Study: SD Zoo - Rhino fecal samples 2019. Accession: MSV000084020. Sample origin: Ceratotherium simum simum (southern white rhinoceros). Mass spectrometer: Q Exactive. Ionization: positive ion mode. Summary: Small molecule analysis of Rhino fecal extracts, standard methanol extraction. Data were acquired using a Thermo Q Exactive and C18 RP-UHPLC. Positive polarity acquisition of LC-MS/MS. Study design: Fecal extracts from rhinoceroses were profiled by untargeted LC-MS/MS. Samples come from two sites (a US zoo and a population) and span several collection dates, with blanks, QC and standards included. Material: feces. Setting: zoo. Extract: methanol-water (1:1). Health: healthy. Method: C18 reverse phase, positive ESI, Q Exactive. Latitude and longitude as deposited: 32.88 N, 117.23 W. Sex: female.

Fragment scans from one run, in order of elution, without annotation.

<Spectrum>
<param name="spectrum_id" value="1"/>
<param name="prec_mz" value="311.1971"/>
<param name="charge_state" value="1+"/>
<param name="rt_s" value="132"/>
<mz>54.0710 67.0662 101.0603 111.0913 143.9729 197.2441 211.1434 212.7656 278.3222 311.1928</mz>
<RelativeIntensity>36 37 49 112 47 45 128 52 46 999</RelativeIntensity>
</Spectrum>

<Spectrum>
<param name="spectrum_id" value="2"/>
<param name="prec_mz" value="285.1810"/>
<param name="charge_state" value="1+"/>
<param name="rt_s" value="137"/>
<mz>101.0597 168.1014 174.1143 194.2493 282.0464 285.1829</mz>
<RelativeIntensity>171 109 71 77 78 999</RelativeIntensity>
</Spectrum>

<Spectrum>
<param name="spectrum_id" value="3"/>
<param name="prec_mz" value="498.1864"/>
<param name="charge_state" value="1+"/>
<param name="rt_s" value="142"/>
<mz>51.0655 239.1165 267.1136 295.1087 313.1181 314.1214 339.0976 369.2445 454.2006 490.2264</mz>
<RelativeIntensity>27 39 50 195 999 96 229 36 70 38</RelativeIntensity>
</Spectrum>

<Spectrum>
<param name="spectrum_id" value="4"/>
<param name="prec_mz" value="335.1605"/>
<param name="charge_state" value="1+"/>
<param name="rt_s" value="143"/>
<mz>54.0316 57.9902 63.8972 69.9528 107.9939 172.0954 224.8627 235.1091 288.7169 290.1526 299.1018 315.0429 317.1128 335.1602</mz>
<RelativeIntensity>48 52 57 45 54 64 62 325 59 68 123 67 724 999</RelativeIntensity>
</Spectrum>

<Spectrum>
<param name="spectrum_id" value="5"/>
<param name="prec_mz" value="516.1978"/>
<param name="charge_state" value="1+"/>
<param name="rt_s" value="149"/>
<mz>58.0034 138.0965 148.0757 181.1377 272.0653 295.1074 313.1182 314.1218 339.0966 454.1955</mz>
<RelativeIntensity>28 32 43 37 35 101 999 147 264 106</RelativeIntensity>
</Spectrum>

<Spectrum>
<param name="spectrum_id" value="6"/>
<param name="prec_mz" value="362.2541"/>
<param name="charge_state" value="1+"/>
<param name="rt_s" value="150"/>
<mz>57.9535 57.9875 60.0449 70.0658 72.0813 204.2569 280.1884 302.1967 316.1659 327.0186 344.2426 345.1090 362.2544</mz>
<RelativeIntensity>50 41 47 57 44 51 70 89 86 69 129 54 999</RelativeIntensity>
</Spectrum>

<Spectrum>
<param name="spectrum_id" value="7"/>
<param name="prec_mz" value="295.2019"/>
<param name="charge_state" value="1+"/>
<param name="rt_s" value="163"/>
<mz>98.9897 121.0656 140.1742 205.1703 223.8333 249.1954 251.1738 276.1613 295.2021</mz>
<RelativeIntensity>33 45 33 113 38 96 44 43 999</RelativeIntensity>
</Spectrum>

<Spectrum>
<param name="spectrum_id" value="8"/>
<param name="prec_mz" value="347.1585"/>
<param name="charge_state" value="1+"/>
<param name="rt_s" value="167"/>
<mz>114.9528 204.0630 244.8666 247.1439 311.0897 347.1576</mz>
<RelativeIntensity>44 384 40 153 62 999</RelativeIntensity>
</Spectrum>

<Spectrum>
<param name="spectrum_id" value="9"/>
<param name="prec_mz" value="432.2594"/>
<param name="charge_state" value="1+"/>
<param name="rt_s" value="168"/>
<mz>101.0593 110.0709 111.9072 286.1412 286.2019 396.2377 414.2511 432.2604</mz>
<RelativeIntensity>59 53 51 56 68 78 116 999</RelativeIntensity>
</Spectrum>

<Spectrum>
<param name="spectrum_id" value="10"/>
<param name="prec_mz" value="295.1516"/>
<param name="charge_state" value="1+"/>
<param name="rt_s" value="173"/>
<mz>55.9579 91.0541 147.0112 148.8776 195.0514 196.0947 212.0125 213.0607 277.1427 295.1538</mz>
<RelativeIntensity>46 61 59 50 72 220 66 111 67 999</RelativeIntensity>
</Spectrum>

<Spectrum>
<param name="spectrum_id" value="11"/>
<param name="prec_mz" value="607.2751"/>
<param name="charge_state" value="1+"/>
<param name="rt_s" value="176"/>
<mz>51.0486 53.0190 136.1447 140.0709 243.1133 261.1232 287.1384 303.1340 321.1441 322.1478 368.8050 460.5619</mz>
<RelativeIntensity>36 35 60 66 72 175 54 533 999 55 54 53</RelativeIntensity>
</Spectrum>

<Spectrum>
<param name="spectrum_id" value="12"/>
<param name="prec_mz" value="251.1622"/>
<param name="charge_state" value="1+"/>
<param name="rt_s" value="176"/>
<mz>59.0498 79.9632 87.0446 109.0651 193.0836 232.1698 233.1737 251.1621</mz>
<RelativeIntensity>45 42 47 79 61 257 58 999</RelativeIntensity>
</Spectrum>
